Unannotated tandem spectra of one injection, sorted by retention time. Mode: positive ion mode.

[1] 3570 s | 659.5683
[321.2953, 601] / [327.3253, 415] / [336.2310, 1068] / [375.2782, 735] /
[455.3038, 438] / [545.5386, 407] / [551.5428, 507] / [561.5541, 506] /
[585.5197, 517] / [599.4459, 1267] / [600.5699, 433] / [601.5740, 1241] /
[623.5485, 556] / [631.6442, 503] / [641.0287, 1295] / [641.6800, 5762] /
[642.6248, 1581] / [659.5767, 10000]

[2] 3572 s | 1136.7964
[585.3984, 233] / [630.1489, 246] / [631.6390, 270] / [632.7268, 1931] /
[633.6468, 245] / [650.9209, 787] / [741.6129, 248] / [786.8160, 288] /
[794.6399, 215] / [812.8810, 434] / [881.1505, 371] / [956.9495, 581] /
[957.8936, 219] / [974.7802, 1847] / [1075.5059, 212] / [1077.7816, 389] /
[1118.8771, 10000] / [1119.9862, 367]

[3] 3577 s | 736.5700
[124.9993, 308] / [184.0724, 10000] / [185.0761, 2385] / [186.0768, 1067] /
[612.5654, 306]

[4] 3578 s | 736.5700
[184.0132, 10000] / [184.9929, 2952] / [186.0092, 1377] / [612.6385, 3086] /
[638.6403, 230] / [718.5973, 288]

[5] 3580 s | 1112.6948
[675.2020, 251] / [731.2651, 1556] / [787.3263, 5610] / [843.3895, 10000] /
[899.4516, 5693] / [955.5137, 1810] / [1011.5770, 288]

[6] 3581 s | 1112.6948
[899.5370, 728] / [955.5991, 4368] / [1011.6781, 10000] / [1012.4880, 391] /
[1067.7188, 6909] / [1068.4750, 314]

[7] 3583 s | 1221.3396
[281.0273, 4976] / [341.0159, 3013] / [431.2107, 618] / [515.4672, 3118] /
[681.8137, 3765] / [715.5260, 2815] / [726.1616, 2233] / [833.8995, 4502] /
[863.7238, 998] / [936.7609, 3042] / [995.1624, 4624] / [1011.7321, 2830] /
[1081.6567, 1816] / [1092.1031, 3865] / [1161.8473, 2693] / [1173.9491, 4324] /
[1187.4603, 10000] / [1204.4280, 7759]

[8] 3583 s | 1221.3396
[341.2203, 515] / [356.3727, 491] / [411.3062, 535] / [430.1627, 789] /
[445.5108, 871] / [756.5270, 486] / [773.4598, 1122] / [798.0762, 845] /
[875.8247, 1126] / [915.2473, 1127] / [983.3436, 706] / [998.0552, 471] /
[1108.8457, 585] / [1123.9231, 520] / [1162.7356, 701] / [1185.1534, 2769] /
[1186.2950, 10000] / [1189.8357, 654]

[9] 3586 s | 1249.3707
[341.0183, 3982] / [355.1320, 9033] / [356.1352, 3191] / [372.2099, 3579] /
[429.1317, 9395] / [431.2363, 4114] / [503.1119, 8643] / [504.4461, 5269] /
[505.2177, 4578] / [810.7819, 3818] / [959.1049, 2778] / [1074.3363, 3638] /
[1077.0442, 3521] / [1169.6527, 3501] / [1187.4639, 10000] / [1189.6544, 2971] /
[1214.2450, 3740] / [1233.1355, 3145]

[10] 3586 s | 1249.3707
[281.0652, 2751] / [340.9847, 6719] / [355.0524, 7573] / [355.9619, 4963] /
[429.1137, 9097] / [430.0638, 10000] / [445.2404, 2588] / [487.4186, 2087] /
[503.1535, 1919] / [504.1566, 3372] / [915.1248, 2397] / [916.7699, 2307] /
[1060.8629, 1747] / [1169.0797, 1700] / [1169.8219, 1414] / [1185.2258, 1862] /
[1186.3170, 3494] / [1234.1769, 1930]

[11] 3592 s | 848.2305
[184.0420, 277] / [207.0206, 833] / [237.0446, 10000] / [266.9749, 367] /
[311.1023, 1648] / [341.0327, 559] / [355.0806, 1420] / [371.1132, 1240] /
[385.1171, 613] / [429.1001, 1139] / [445.1140, 1379] / [459.2257, 705] /
[503.2068, 324] / [533.2186, 544] / [706.6749, 263] / [707.7023, 641] /
[788.6937, 1229] / [789.6559, 748]

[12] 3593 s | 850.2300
[184.0724, 734] / [223.0621, 300] / [237.0783, 10000] / [238.0787, 2478] /
[239.0748, 2482] / [311.0976, 481] / [313.0931, 210] / [355.0686, 232]

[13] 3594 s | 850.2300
[207.0303, 1003] / [237.0383, 10000] / [238.0019, 3049] / [239.0232, 2507] /
[311.0579, 1388] / [313.0445, 723] / [355.1826, 864] / [357.0626, 821] /
[371.1087, 818] / [373.1252, 672] / [429.0724, 557] / [431.0740, 581] /
[445.0886, 757] / [446.0773, 546] / [447.0959, 999] / [708.6664, 930] /
[709.6383, 968] / [790.6550, 1144]

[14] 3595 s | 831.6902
[183.9825, 10000] / [355.1363, 341] / [446.3522, 772] / [447.3639, 899] /
[646.6941, 341] / [689.7087, 309] / [690.7231, 302] / [707.6681, 231] /
[745.5067, 273] / [770.9370, 221] / [771.6566, 474] / [772.6823, 967] /
[773.6277, 847] / [787.6272, 1183] / [788.5853, 978] / [812.7787, 352] /
[813.7394, 1879] / [831.6892, 987]

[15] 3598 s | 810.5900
[184.0307, 605] / [625.6406, 222] / [627.6296, 1829] / [669.6926, 289] /
[750.8448, 1174] / [751.5927, 10000] / [752.4270, 482]

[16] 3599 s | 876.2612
[184.0186, 1125] / [311.1710, 595] / [591.4280, 613] / [690.7198, 857] /
[733.8855, 975] / [734.7051, 10000] / [735.6930, 4163] / [756.5883, 1674] /
[757.5735, 663] / [790.7205, 592] / [791.7587, 654] / [799.4431, 1102] /
[815.6465, 2578] / [816.5720, 2600] / [817.6399, 1583] / [818.6486, 907] /
[857.6600, 1879] / [858.7173, 2269]

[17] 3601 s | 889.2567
[184.0421, 815] / [604.4836, 811] / [682.4015, 1001] / [703.7451, 3147] /
[704.7032, 2515] / [705.5511, 1532] / [742.8389, 1033] / [790.6772, 959] /
[801.6661, 4326] / [802.6313, 1957] / [804.6051, 980] / [807.8864, 2107] /
[826.9435, 875] / [828.7289, 2306] / [829.6888, 10000] / [830.6763, 3066] /
[870.8073, 4277] / [871.7719, 5029]

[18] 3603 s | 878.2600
[207.0555, 409] / [237.0400, 2195] / [311.1398, 562] / [429.1249, 512] /
[607.2555, 641] / [693.6368, 689] / [736.7607, 1270] / [791.5087, 1399] /
[795.7896, 429] / [796.6581, 492] / [801.3463, 773] / [815.0804, 973] /
[817.7208, 461] / [818.6387, 1075] / [819.6305, 1234] / [829.2001, 10000] /
[830.5281, 466] / [859.5922, 605]

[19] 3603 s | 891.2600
[184.0817, 10000] / [526.4952, 981] / [603.6285, 960] / [683.7463, 928] /
[705.6735, 2209] / [706.7028, 1775] / [755.7450, 1082] / [785.7975, 782] /
[803.6173, 1904] / [804.6528, 1307] / [809.8247, 1979] / [827.8401, 1272] /
[831.6752, 2556] / [832.7771, 2465] / [833.8328, 6167] / [855.4552, 906] /
[872.7437, 2260] / [873.7218, 1635]

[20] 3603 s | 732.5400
[184.0368, 4929] / [339.3762, 228] / [340.3453, 253] / [364.2789, 540] /
[365.2836, 840] / [366.2847, 477] / [367.3462, 208] / [368.3441, 272] /
[392.3228, 660] / [393.3039, 1076] / [394.3485, 738] / [591.6216, 10000] /
[714.6636, 655]

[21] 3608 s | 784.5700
[183.9951, 311] / [579.5745, 259] / [601.5623, 1484] / [642.6876, 258] /
[643.6504, 1389] / [724.8582, 1708] / [725.5681, 10000] / [726.4076, 397]

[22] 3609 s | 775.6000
[184.0453, 1351] / [185.0365, 221] / [633.6960, 717] / [634.6790, 10000] /
[650.7980, 206] / [651.6676, 649] / [732.5670, 788] / [757.8391, 334]

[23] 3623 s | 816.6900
[183.9736, 10000] / [184.9413, 2412] / [185.9886, 1058] / [675.6512, 409] /
[756.5994, 334] / [757.5792, 533] / [773.5648, 930] / [797.7338, 1454] /
[798.7725, 1260]

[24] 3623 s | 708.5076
[184.0724, 2776] / [185.0761, 609] / [186.0765, 294] / [439.2010, 503] /
[495.2638, 7617] / [551.3260, 10000] / [607.3884, 5591] / [663.4502, 1086]

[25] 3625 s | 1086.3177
[266.9741, 1155] / [281.0093, 2307] / [324.9829, 305] / [341.0458, 1326] /
[355.0137, 6245] / [371.1272, 1094] / [429.1213, 4060] / [445.0832, 1238] /
[503.2063, 4514] / [519.0999, 294] / [577.2022, 795] / [799.4175, 473] /
[1021.1344, 541] / [1036.1265, 1279] / [1037.1947, 10000] / [1050.3790, 513] /
[1051.3418, 2837] / [1068.0320, 292]

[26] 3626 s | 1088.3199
[281.0574, 674] / [341.0180, 441] / [341.9383, 486] / [355.0977, 2639] /
[356.1012, 1522] / [357.1271, 1102] / [429.1243, 2751] / [430.1596, 676] /
[431.1862, 1075] / [445.2277, 734] / [447.2188, 467] / [502.9662, 1410] /
[504.1277, 921] / [505.1761, 879] / [1023.3661, 692] / [1038.4106, 2175] /
[1039.3541, 10000] / [1053.3163, 2169]

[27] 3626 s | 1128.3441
[429.2853, 2549] / [498.3363, 10000] / [581.4562, 1636] / [607.3577, 894] /
[701.4348, 2583] / [763.5322, 2363] / [809.7371, 889] / [812.5537, 1201] /
[835.9645, 2368] / [847.2645, 1512] / [862.5934, 1052] / [869.5294, 2729] /
[926.7845, 1526] / [1047.7455, 977] / [1070.6343, 1092] / [1084.7446, 910] /
[1109.7119, 1102] / [1111.1920, 2496]

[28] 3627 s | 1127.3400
[430.3307, 2690] / [498.4568, 4727] / [509.3363, 3042] / [650.4063, 2161] /
[663.5140, 3394] / [742.0436, 3240] / [772.2135, 2472] / [775.9293, 2070] /
[841.0734, 2544] / [927.7156, 2659] / [947.8234, 2198] / [997.4388, 2416] /
[1042.6777, 3159] / [1049.0172, 2732] / [1082.4170, 4653] / [1095.8500, 2812] /
[1108.9880, 10000] / [1109.9293, 5322]

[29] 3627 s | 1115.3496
[280.9608, 2496] / [340.9859, 2385] / [355.0491, 10000] / [356.1595, 3782] /
[357.1592, 3044] / [371.0870, 1606] / [429.0902, 4102] / [430.1761, 2462] /
[431.1290, 2820] / [445.2241, 1444] / [503.2346, 2432] / [504.0854, 3606] /
[505.0911, 4575] / [579.1748, 1312] / [1038.1193, 1617] / [1039.2972, 5947] /
[1053.3182, 2776] / [1070.6995, 1666]

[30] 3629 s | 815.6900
[184.0164, 10000] / [185.0002, 2141] / [186.0148, 568] / [796.7219, 1205] /
[797.7844, 2191]

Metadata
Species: Mus musculus
Acquired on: LTQ Orbitrap Velos
Preparation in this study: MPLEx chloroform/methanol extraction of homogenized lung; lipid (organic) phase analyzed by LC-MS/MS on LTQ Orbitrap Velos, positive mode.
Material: lung
Method: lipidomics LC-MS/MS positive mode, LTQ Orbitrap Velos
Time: 4 days
Title: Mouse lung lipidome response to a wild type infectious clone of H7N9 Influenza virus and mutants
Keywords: omics, lipidomics, H7N9
